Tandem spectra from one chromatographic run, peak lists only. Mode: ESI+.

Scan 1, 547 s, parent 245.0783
75.989:0.03 83.085:0.04 86.096:0.04 93.070:0.04 123.079:0.04 203.106:0.04 227.107:0.07 245.078:1.00

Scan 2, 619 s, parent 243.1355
81.070:0.08 83.085:0.06 95.085:0.12 99.080:0.05 109.101:0.09 123.117:0.05 133.101:0.12 184.889:0.06 226.081:0.05 243.136:1.00

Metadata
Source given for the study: environmental samples
Mass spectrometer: Q Exactive
Material: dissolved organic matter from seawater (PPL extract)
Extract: solid phase extraction (PPL), methanol
Method: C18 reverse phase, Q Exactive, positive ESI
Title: Lab ETNP 2017 and 2018
